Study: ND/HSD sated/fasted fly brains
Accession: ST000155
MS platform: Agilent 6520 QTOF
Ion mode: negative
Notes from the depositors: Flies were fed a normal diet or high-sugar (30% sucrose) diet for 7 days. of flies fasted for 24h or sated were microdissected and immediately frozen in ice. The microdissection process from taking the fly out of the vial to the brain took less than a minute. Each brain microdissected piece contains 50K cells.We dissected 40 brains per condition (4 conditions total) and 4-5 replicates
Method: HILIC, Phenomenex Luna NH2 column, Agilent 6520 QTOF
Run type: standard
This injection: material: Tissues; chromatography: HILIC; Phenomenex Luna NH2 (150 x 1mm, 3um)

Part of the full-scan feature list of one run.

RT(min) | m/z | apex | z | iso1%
5.18 | 283.264 | 7.2e4 | - | -
5.18 | 285.270 | 2.1e3 | - | -
5.22 | 247.046 | 1.6e3 | - | -
5.28 | 1040.037 | 2.7e4 | 1 | 24
5.33 | 251.095 | 3.8e3 | - | -
5.33 | 269.248 | 3.1e3 | 1 | 29
5.37 | 281.248 | 2.2e3 | - | -
5.38 | 210.926 | 2.6e3 | - | -
5.42 | 270.881 | 1.5e3 | - | -
5.47 | 171.138 | 1.4e3 | - | -
5.55 | 255.233 | 5.6e4 | 1 | 18
5.60 | 351.221 | 1.9e3 | 1 | 27
5.67 | 247.047 | 1.7e3 | - | -
5.77 | 224.056 | 2.2e3 | - | -
5.77 | 270.878 | 1.4e3 | - | -
5.80 | 241.217 | 3.8e3 | - | -
5.95 | 248.972 | 6.7e3 | - | -
5.98 | 176.982 | 1.4e3 | - | -
6.08 | 194.939 | 2.6e3 | - | -
6.17 | 176.044 | 2.0e3 | - | -
6.22 | 227.201 | 8.9e3 | 1 | 16
6.22 | 313.217 | 4.0e3 | - | -
6.38 | 303.232 | 2.5e3 | - | -
6.40 | 258.920 | 2.2e3 | 1 | 22
6.40 | 174.955 | 2.1e3 | - | -
6.40 | 301.216 | 1.6e3 | - | -
6.42 | 156.948 | 1.6e3 | - | -
6.42 | 192.902 | 1.5e3 | - | -
6.42 | 270.881 | 1.4e3 | - | -
6.47 | 1040.038 | 2.1e4 | 1 | 27
6.48 | 208.071 | 1.7e3 | - | -
6.50 | 247.046 | 2.0e3 | - | -
6.55 | 141.017 | 1.8e3 | - | -
6.58 | 208.068 | 1.5e3 | - | -
6.60 | 213.185 | 1.5e3 | - | -
6.73 | 1040.040 | 2.3e4 | 1 | 26
6.73 | 983.999 | 1.9e3 | - | -
6.73 | 691.974 | 1.7e3 | - | -
6.73 | 1015.984 | 1.3e3 | - | -
6.75 | 247.050 | 1.4e3 | - | -
6.85 | 299.201 | 6.5e3 | 1 | 26
6.97 | 249.025 | 1.3e3 | - | -
7.08 | 285.099 | 1.8e3 | - | -
7.17 | 210.924 | 2.5e3 | - | -
7.17 | 176.982 | 1.6e3 | - | -
7.20 | 199.170 | 4.5e3 | - | -
7.22 | 174.955 | 1.7e3 | - | -
7.22 | 233.922 | 1.4e3 | - | -
7.25 | 247.047 | 1.9e3 | - | -
7.27 | 270.880 | 1.5e3 | - | -
7.35 | 1040.041 | 3.2e4 | 1 | 24
7.35 | 119.036 | 2.1e4 | 1 | 8
7.35 | 1015.985 | 1.4e3 | - | -
7.37 | 247.045 | 1.9e3 | - | -
7.50 | 285.097 | 1.5e3 | - | -
7.78 | 293.175 | 1.5e3 | - | -
7.85 | 247.046 | 1.8e3 | - | -
7.90 | 233.045 | 1.4e3 | - | -
7.98 | 119.976 | 1.4e3 | - | -
8.02 | 1040.042 | 4.2e4 | 1 | 29
8.02 | 805.987 | 3.7e4 | 1 | 17
8.02 | 982.996 | 1.0e4 | 1 | 24
8.02 | 691.976 | 2.5e3 | - | -
8.02 | 968.000 | 2.0e3 | 1 | 31
8.02 | 261.060 | 1.6e3 | - | -
8.02 | 1031.981 | 1.4e3 | - | -
8.03 | 171.138 | 5.1e3 | - | -
8.07 | 237.078 | 1.8e3 | - | -
8.10 | 208.934 | 4.2e3 | - | -
8.12 | 233.045 | 1.5e3 | - | -
8.13 | 207.069 | 8.9e3 | - | -
8.13 | 193.054 | 1.5e3 | - | -
8.15 | 248.972 | 5.4e3 | - | -
8.15 | 210.926 | 3.0e3 | - | -
8.15 | 247.047 | 2.1e3 | - | -
8.15 | 285.099 | 1.8e3 | - | -
8.17 | 880.022 | 1.7e3 | - | -
8.18 | 156.949 | 1.6e3 | - | -
8.33 | 270.881 | 1.6e3 | - | -
8.33 | 315.253 | 1.5e3 | 1 | 27
8.37 | 208.070 | 1.5e3 | - | -
8.40 | 157.123 | 9.0e3 | 1 | 15
8.53 | 233.923 | 1.4e3 | - | -
8.65 | 292.890 | 1.7e3 | - | -
8.75 | 143.107 | 3.4e3 | 1 | 15
8.77 | 1040.041 | 3.3e4 | 1 | 28
8.77 | 983.996 | 2.3e3 | - | -
8.80 | 210.924 | 2.3e3 | - | -
8.80 | 285.100 | 1.7e3 | - | -
8.82 | 233.045 | 1.5e3 | - | -
8.82 | 110.976 | 1.4e3 | - | -
8.92 | 283.265 | 1.6e3 | - | -
8.97 | 138.941 | 1.5e3 | - | -
9.07 | 210.919 | 1.9e3 | - | -
9.13 | 691.974 | 1.4e3 | - | -
9.17 | 233.047 | 1.6e3 | - | -
9.18 | 156.949 | 1.5e3 | - | -
9.25 | 174.953 | 1.6e3 | - | -
9.30 | 176.928 | 1.4e3 | - | -
9.32 | 233.044 | 1.6e3 | - | -
9.35 | 174.955 | 2.1e3 | - | -
9.42 | 234.921 | 1.4e3 | - | -
9.43 | 210.924 | 2.6e3 | - | -
9.62 | 234.922 | 1.7e3 | - | -
9.68 | 270.881 | 1.5e3 | - | -
9.70 | 255.233 | 2.6e3 | - | -
9.73 | 233.045 | 1.6e3 | - | -
9.82 | 247.045 | 2.0e3 | - | -
9.95 | 242.176 | 5.3e3 | 1 | 15
10.05 | 176.982 | 2.6e3 | - | -
10.17 | 156.950 | 1.7e3 | - | -
10.20 | 288.908 | 2.1e3 | - | -
10.62 | 174.954 | 2.2e3 | - | -
10.62 | 121.029 | 1.8e3 | - | -
10.63 | 286.911 | 4.2e3 | - | -
10.65 | 1040.038 | 1.9e4 | 1 | 28
10.65 | 880.020 | 1.5e3 | - | -
10.65 | 691.974 | 1.4e3 | - | -
10.65 | 233.044 | 1.4e3 | - | -
10.73 | 310.899 | 1.7e3 | - | -
10.75 | 292.891 | 2.5e3 | - | -
10.78 | 192.903 | 1.4e3 | - | -
10.80 | 233.923 | 1.9e3 | - | -
10.83 | 258.920 | 1.6e3 | - | -
10.85 | 174.954 | 2.1e3 | - | -
10.85 | 210.919 | 2.0e3 | - | -
10.85 | 156.949 | 2.0e3 | - | -
10.90 | 176.045 | 1.6e3 | - | -
10.95 | 176.047 | 1.7e3 | - | -
11.03 | 285.101 | 1.5e3 | - | -
11.05 | 1040.036 | 1.4e4 | - | -
11.22 | 174.952 | 1.4e3 | - | -
11.52 | 292.892 | 1.9e3 | - | -
11.55 | 156.951 | 1.4e3 | - | -
11.72 | 254.956 | 1.6e3 | - | -
11.85 | 247.042 | 1.4e3 | - | -
12.03 | 134.972 | 1.6e3 | - | -
12.03 | 176.928 | 1.5e3 | - | -
12.12 | 194.939 | 3.4e3 | - | -
12.12 | 122.967 | 2.6e3 | - | -
12.12 | 198.963 | 1.7e3 | - | -
12.13 | 188.938 | 5.0e3 | - | -
12.15 | 59.015 | 4.4e3 | - | -
12.17 | 98.952 | 2.2e3 | - | -
12.18 | 156.951 | 2.2e3 | - | -
12.20 | 141.016 | 1.2e4 | - | -
12.20 | 204.913 | 2.5e3 | - | -
12.20 | 294.900 | 1.5e3 | - | -
12.22 | 116.963 | 5.0e3 | - | -
12.25 | 138.942 | 1.9e3 | - | -
12.27 | 174.953 | 1.9e3 | - | -
12.33 | 156.950 | 2.2e3 | - | -
12.33 | 228.930 | 1.4e3 | - | -
12.40 | 94.981 | 1.5e3 | - | -
12.42 | 254.958 | 2.3e3 | - | -
12.47 | 176.983 | 6.1e3 | - | -
12.48 | 174.952 | 1.5e3 | - | -
12.60 | 156.954 | 2.0e3 | - | -
12.70 | 806.983 | 1.7e3 | 1 | 26
12.72 | 1040.035 | 9.9e3 | 1 | 30
13.18 | 288.908 | 1.4e3 | - | -
13.32 | 210.916 | 2.0e3 | - | -
13.73 | 210.917 | 2.0e3 | - | -
13.73 | 288.906 | 1.4e3 | - | -
13.83 | 310.897 | 1.5e3 | - | -
13.87 | 288.910 | 1.5e3 | - | -
14.42 | 248.971 | 2.0e3 | - | -
14.55 | 255.230 | 1.5e3 | - | -
14.60 | 194.938 | 1.8e3 | - | -
14.75 | 364.891 | 1.7e3 | - | -
14.88 | 156.946 | 1.9e3 | - | -
15.00 | 210.920 | 2.7e3 | - | -
15.07 | 270.881 | 1.7e3 | - | -
15.15 | 1040.040 | 9.2e3 | 1 | 27
15.15 | 132.936 | 3.2e3 | - | -
15.15 | 880.021 | 2.1e3 | - | -
15.15 | 1000.923 | 1.4e3 | - | -
15.18 | 210.919 | 3.4e3 | - | -
15.38 | 114.926 | 1.8e3 | - | -
15.40 | 192.902 | 2.1e3 | - | -
15.40 | 214.914 | 1.7e3 | - | -
15.42 | 336.897 | 2.9e3 | - | -
15.43 | 155.947 | 2.3e3 | - | -
15.45 | 270.883 | 1.6e3 | - | -
15.46 | 248.971 | 1.9e3 | - | -
15.85 | 248.970 | 1.4e3 | - | -
15.86 | 138.940 | 1.6e3 | - | -
15.93 | 248.973 | 2.0e3 | - | -
16.11 | 192.904 | 1.7e3 | - | -
16.16 | 248.973 | 1.9e3 | - | -
16.16 | 270.882 | 1.4e3 | - | -
16.23 | 214.914 | 2.3e3 | - | -
16.43 | 286.911 | 1.1e4 | - | -
16.43 | 234.922 | 4.1e3 | - | -
16.43 | 366.886 | 2.3e3 | - | -
16.43 | 255.233 | 1.6e3 | - | -
16.45 | 248.972 | 2.5e3 | - | -
16.46 | 210.924 | 3.6e3 | - | -
16.46 | 150.937 | 1.7e3 | - | -
16.46 | 196.904 | 1.6e3 | - | -
16.48 | 232.924 | 2.8e4 | - | -
16.51 | 310.901 | 4.7e3 | - | -
16.55 | 293.890 | 1.8e3 | - | -
16.63 | 1040.038 | 9.6e3 | - | -
16.63 | 1002.922 | 1.5e3 | - | -
16.98 | 364.889 | 4.0e3 | - | -
17.00 | 233.924 | 4.8e3 | - | -
17.03 | 288.909 | 5.6e3 | - | -
17.11 | 210.927 | 3.4e3 | - | -
17.28 | 210.929 | 3.8e3 | - | -
17.33 | 208.934 | 6.2e3 | - | -
17.33 | 287.911 | 2.1e3 | - | -
17.38 | 214.914 | 2.2e3 | - | -
17.56 | 156.945 | 2.0e3 | - | -
17.60 | 214.914 | 2.0e3 | - | -
17.65 | 194.936 | 1.4e3 | - | -
17.81 | 1041.041 | 2.4e3 | - | -
17.81 | 880.022 | 1.5e3 | 1 | 26
17.86 | 294.889 | 1.6e3 | - | -
17.90 | 248.974 | 1.8e3 | - | -
17.91 | 366.886 | 1.7e3 | - | -
18.15 | 287.912 | 1.6e3 | - | -
18.21 | 150.936 | 1.4e3 | - | -
18.35 | 194.938 | 1.5e3 | - | -
18.36 | 248.971 | 1.8e3 | - | -
18.36 | 150.933 | 1.4e3 | - | -
18.56 | 306.077 | 3.8e3 | 1 | 20
18.68 | 370.869 | 3.3e3 | 1 | 25
18.68 | 173.957 | 3.1e3 | - | -
18.68 | 552.818 | 2.2e3 | 1 | 45
18.70 | 533.813 | 1.6e3 | - | -
18.71 | 412.826 | 3.4e3 | - | -
18.71 | 536.807 | 2.4e3 | - | -
18.71 | 656.795 | 1.8e3 | - | -
18.73 | 248.973 | 9.3e3 | - | -
18.73 | 475.842 | 4.8e3 | - | -
18.73 | 476.840 | 3.8e3 | 1 | 28
18.73 | 517.854 | 1.4e3 | - | -
18.75 | 329.031 | 2.7e4 | 1 | 13
18.75 | 396.865 | 1.5e4 | 1 | 34
18.75 | 473.845 | 3.3e3 | - | -
18.75 | 351.012 | 3.2e3 | 1 | 13
18.75 | 638.782 | 1.6e3 | - | -
18.76 | 291.084 | 7.7e4 | 1 | 12
18.76 | 336.898 | 1.4e4 | - | -
18.76 | 534.809 | 6.5e3 | - | -
18.76 | 578.816 | 3.7e3 | 1 | 40
18.76 | 518.848 | 2.5e3 | 1 | 50
18.76 | 164.012 | 2.5e3 | - | -
18.76 | 313.053 | 2.2e3 | - | -
18.76 | 312.904 | 2.0e3 | - | -
18.78 | 292.891 | 8.1e3 | 1 | 27
18.78 | 500.838 | 1.5e3 | 1 | 43
18.78 | 455.835 | 1.5e3 | - | -
18.78 | 247.096 | 1.4e3 | - | -
18.81 | 474.842 | 1.3e4 | - | -
18.81 | 456.831 | 4.7e3 | 1 | 43
18.81 | 535.809 | 3.0e3 | - | -
18.81 | 150.934 | 1.6e3 | - | -
18.81 | 577.820 | 1.5e3 | - | -
18.83 | 414.874 | 4.2e3 | - | -
18.83 | 395.869 | 4.0e3 | - | -
18.83 | 335.902 | 3.8e3 | - | -
18.83 | 352.858 | 3.2e3 | - | -
18.83 | 440.873 | 2.1e3 | 1 | 37
18.85 | 344.005 | 1.3e4 | 1 | 18
18.85 | 337.899 | 3.3e3 | - | -
18.85 | 430.835 | 1.9e3 | - | -
18.86 | 258.921 | 5.1e3 | - | -
18.86 | 338.897 | 2.6e3 | - | -
18.86 | 155.946 | 2.5e3 | - | -
18.86 | 194.906 | 2.1e3 | - | -
18.86 | 594.776 | 2.1e3 | - | -
18.86 | 294.889 | 1.7e3 | - | -
18.86 | 318.888 | 1.4e3 | - | -
18.88 | 174.955 | 3.0e3 | - | -
18.88 | 210.929 | 2.1e3 | - | -
18.88 | 156.946 | 2.0e3 | - | -
19.01 | 241.020 | 1.5e4 | - | -
19.01 | 336.916 | 8.7e3 | - | -
19.03 | 172.975 | 2.7e4 | 1 | 10
19.03 | 318.996 | 9.3e3 | - | -
19.03 | 240.023 | 4.7e3 | - | -
19.03 | 207.087 | 2.3e3 | - | -
19.03 | 198.972 | 1.8e3 | - | -
19.05 | 137.045 | 5.3e4 | - | -
19.05 | 119.036 | 1.6e4 | - | -
19.05 | 318.000 | 3.2e3 | - | -
19.05 | 396.971 | 3.0e3 | - | -
19.05 | 74.039 | 2.6e3 | - | -
19.05 | 155.964 | 2.2e3 | - | -
19.05 | 233.943 | 1.5e3 | - | -
19.06 | 154.965 | 2.0e4 | - | -
19.06 | 310.919 | 2.0e3 | - | -
19.06 | 248.991 | 1.6e3 | - | -
19.11 | 207.079 | 2.3e3 | - | -
19.13 | 156.955 | 1.9e3 | - | -
19.13 | 329.040 | 1.8e3 | - | -
19.13 | 440.886 | 1.6e3 | - | -
19.13 | 288.925 | 1.6e3 | - | -
19.16 | 343.027 | 2.6e3 | - | -
19.16 | 456.833 | 2.5e3 | - | -
19.16 | 395.875 | 2.2e3 | - | -
19.16 | 398.872 | 2.1e3 | - | -
19.16 | 516.988 | 1.5e3 | - | -
19.16 | 347.008 | 1.4e3 | - | -
19.18 | 286.917 | 4.4e3 | - | -
19.18 | 498.982 | 4.2e3 | - | -
19.18 | 335.910 | 2.8e3 | - | -
19.18 | 414.875 | 2.1e3 | 1 | 36
19.18 | 578.819 | 2.0e3 | - | -
19.20 | 474.844 | 6.4e3 | - | -
19.20 | 116.967 | 1.7e3 | - | -
19.21 | 175.046 | 5.5e3 | - | -
19.21 | 398.864 | 2.2e3 | - | -
19.21 | 440.876 | 1.9e3 | - | -
19.23 | 232.925 | 1.5e4 | - | -
19.23 | 293.894 | 1.8e3 | - | -
19.25 | 294.889 | 1.7e3 | - | -
19.26 | 352.860 | 2.4e3 | - | -
19.26 | 370.870 | 2.3e3 | 1 | 28
19.26 | 274.887 | 2.1e3 | - | -
19.26 | 518.850 | 2.0e3 | - | -
19.28 | 336.899 | 1.2e4 | 1 | 23
19.28 | 252.917 | 8.9e3 | - | -
19.28 | 292.893 | 7.3e3 | - | -
19.28 | 258.922 | 5.9e3 | - | -
19.28 | 348.905 | 5.6e3 | - | -
19.28 | 291.084 | 5.5e3 | 1 | 16
19.28 | 426.881 | 3.9e3 | - | -
19.28 | 330.895 | 3.5e3 | - | -
19.28 | 312.904 | 2.0e3 | - | -
19.28 | 329.030 | 1.5e3 | - | -
19.30 | 194.935 | 2.0e3 | - | -
19.30 | 254.910 | 1.8e3 | - | -
19.35 | 310.902 | 3.3e3 | 1 | 29
19.36 | 397.866 | 3.0e3 | - | -
19.36 | 233.925 | 2.8e3 | - | -
19.36 | 198.955 | 2.4e3 | - | -
19.36 | 287.951 | 2.1e3 | - | -
19.36 | 112.939 | 2.0e3 | - | -
19.36 | 248.973 | 1.6e3 | - | -
19.36 | 150.937 | 1.5e3 | - | -
19.36 | 365.930 | 1.4e3 | - | -
19.38 | 288.950 | 8.9e3 | 1 | 13
19.38 | 366.927 | 5.5e3 | 1 | 24
19.38 | 444.905 | 3.4e3 | 1 | 28
19.40 | 293.891 | 1.7e3 | - | -
19.41 | 214.913 | 1.4e3 | - | -
19.43 | 286.913 | 4.2e3 | - | -
19.43 | 274.882 | 1.5e3 | - | -
19.45 | 210.927 | 2.1e3 | - | -
19.46 | 396.866 | 8.6e3 | - | -
19.46 | 476.841 | 2.3e3 | 1 | 29
19.48 | 534.811 | 3.1e3 | 1 | 44
19.51 | 174.956 | 3.6e3 | - | -
19.51 | 475.842 | 2.5e3 | - | -
19.58 | 517.028 | 8.0e3 | 1 | 13
19.58 | 672.983 | 1.7e3 | 1 | 30
19.58 | 576.994 | 1.4e3 | - | -
19.60 | 361.075 | 3.8e4 | - | -
19.60 | 360.073 | 4.6e3 | - | -
19.60 | 595.004 | 4.6e3 | 1 | 21
19.60 | 439.052 | 4.4e3 | - | -
19.60 | 383.057 | 1.7e3 | - | -
19.60 | 613.015 | 1.6e3 | 1 | 29
19.73 | 150.934 | 1.5e3 | - | -
19.80 | 187.001 | 6.7e3 | - | -
19.81 | 121.030 | 3.4e5 | 1 | 8
19.81 | 165.019 | 2.9e5 | 1 | 9
19.81 | 77.041 | 2.3e4 | 1 | 7
19.83 | 234.915 | 1.8e3 | - | -
19.83 | 143.012 | 1.5e3 | - | -
19.85 | 202.975 | 2.8e3 | - | -
19.85 | 353.028 | 2.3e3 | - | -
20.03 | 312.891 | 1.9e3 | - | -
20.10 | 386.033 | 3.7e3 | 1 | 22
20.16 | 312.896 | 2.4e3 | - | -
20.18 | 310.903 | 1.8e3 | - | -
20.26 | 252.923 | 1.5e3 | - | -
20.28 | 257.925 | 1.4e3 | - | -
20.36 | 272.883 | 1.3e4 | 1 | 21
20.36 | 194.908 | 1.2e4 | - | -
20.36 | 350.860 | 4.9e3 | 1 | 36
20.36 | 195.907 | 2.1e3 | - | -
20.36 | 157.123 | 1.8e3 | - | -
20.36 | 192.908 | 1.7e3 | - | -
20.36 | 196.909 | 1.5e3 | - | -
20.38 | 192.904 | 2.2e3 | - | -
20.38 | 176.895 | 2.1e3 | - | -
20.38 | 428.837 | 2.0e3 | 1 | 30
20.38 | 196.906 | 1.5e3 | - | -
20.40 | 116.929 | 2.6e3 | - | -
20.56 | 270.879 | 1.4e3 | - | -
20.63 | 257.923 | 1.6e3 | - | -
20.66 | 192.902 | 1.5e3 | - | -
20.85 | 210.917 | 2.6e3 | - | -
20.90 | 150.936 | 1.4e3 | - | -
21.15 | 257.925 | 1.6e3 | - | -
21.23 | 518.852 | 1.8e3 | - | -
